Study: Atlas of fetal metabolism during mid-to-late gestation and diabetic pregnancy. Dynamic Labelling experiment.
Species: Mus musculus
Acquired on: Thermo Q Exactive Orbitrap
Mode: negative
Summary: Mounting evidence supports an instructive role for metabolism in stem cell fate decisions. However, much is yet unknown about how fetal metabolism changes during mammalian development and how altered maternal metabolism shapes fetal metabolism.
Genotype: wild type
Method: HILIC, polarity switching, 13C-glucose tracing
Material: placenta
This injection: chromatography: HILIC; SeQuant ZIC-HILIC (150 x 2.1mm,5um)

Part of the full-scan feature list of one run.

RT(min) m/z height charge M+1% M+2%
22.63 198.966 2.1e4 - - -
22.63 94.008 1.1e4 - - -
22.63 103.039 1.1e4 - - -
22.69 492.861 8.7e3 - - -
22.74 377.841 1.5e4 - - -
22.74 140.045 1.3e4 - - -
22.74 356.875 1.1e4 - - -
22.74 444.024 1.0e4 - - -
22.80 547.954 2.5e4 - - -
22.80 507.961 1.9e4 - - -
22.80 292.903 9.9e3 - - -
22.86 114.950 2.9e4 - - -
22.86 393.862 2.0e4 - - -
22.86 152.001 9.0e3 - - -
22.91 152.045 1.9e4 - - -
22.91 150.030 1.9e4 - - -
22.91 138.030 1.7e4 - - -
22.91 100.003 1.5e4 - - -
22.91 141.029 1.1e4 - - -
22.96 173.956 1.1e5 1 14 -
22.96 174.954 7.4e4 - - -
22.96 194.939 6.2e4 - - -
22.96 122.035 5.4e4 - - -
22.96 290.029 4.8e4 - - -
22.96 156.954 3.4e4 - - -
22.96 234.932 2.4e4 - - -
22.96 272.018 2.3e4 - - -
22.96 108.019 1.9e4 - - -
22.96 123.019 1.9e4 - - -
22.96 164.045 1.9e4 - - -
22.96 139.050 1.8e4 - - -
22.96 415.844 1.7e4 - - -
22.96 176.928 1.5e4 - - -
22.96 126.030 1.3e4 - - -
22.96 120.019 1.1e4 - - -
23.02 292.191 3.2e5 1 21 -
23.02 311.168 3.0e5 1 19 -
23.02 277.184 2.9e5 1 16 -
23.02 221.154 2.8e5 1 17 -
23.02 291.199 2.7e5 - - -
23.02 325.183 2.5e5 - - -
23.02 232.924 2.3e5 - - -
23.02 305.215 2.1e5 - - -
23.02 281.248 1.6e5 1 18 -
23.02 207.138 1.4e5 - - -
23.02 339.199 1.3e5 - - -
23.02 297.152 1.1e5 - - -
23.02 392.862 1.0e5 - - -
23.02 473.281 8.1e4 - - -
23.02 319.230 8.1e4 - - -
23.02 253.144 8.0e4 - - -
23.02 155.946 7.4e4 - - -
23.02 269.248 6.1e4 - - -
23.02 134.972 6.0e4 - - -
23.02 134.035 5.6e4 - - -
23.02 234.149 5.2e4 - - -
23.02 156.943 4.8e4 - - -
23.02 118.003 4.5e4 - - -
23.02 281.150 3.9e4 - - -
23.02 292.891 3.8e4 - - -
23.02 286.911 3.7e4 - - -
23.02 233.923 3.7e4 - - -
23.02 299.258 3.5e4 - - -
23.02 194.081 3.2e4 - - -
23.02 121.039 3.1e4 - - -
23.02 151.075 2.7e4 - - -
23.02 228.204 2.7e4 - - -
23.02 133.990 2.5e4 - - -
23.02 310.901 2.4e4 - - -
23.02 149.046 2.3e4 - - -
23.02 234.921 2.2e4 - - -
23.02 110.071 2.2e4 - - -
23.02 119.024 2.1e4 - - -
23.02 525.971 2.0e4 - - -
23.02 166.046 1.9e4 - - -
23.02 250.036 1.9e4 - - -
23.02 398.872 1.8e4 - - -
23.02 374.852 1.7e4 - - -
23.02 178.061 1.7e4 - - -
23.02 430.817 1.6e4 - - -
23.02 196.909 1.6e4 - - -
23.02 436.868 1.6e4 - - -
23.02 151.050 1.5e4 - - -
23.02 191.056 1.4e4 - - -
23.02 518.817 1.4e4 - - -
23.02 94.982 1.3e4 - - -
23.02 190.072 1.3e4 - - -
23.02 134.893 1.3e4 - - -
23.02 157.061 1.2e4 - - -
23.02 172.928 1.1e4 - - -
23.07 272.883 2.8e5 - - -
23.07 170.117 1.9e5 1 9 -
23.07 220.146 1.4e5 - - -
23.07 226.180 1.2e5 - - -
23.07 208.934 8.5e4 - - -
23.07 148.050 7.3e4 - - -
23.07 136.050 5.2e4 - - -
23.07 273.883 5.2e4 - - -
23.07 240.870 4.9e4 - - -
23.07 145.050 4.7e4 - - -
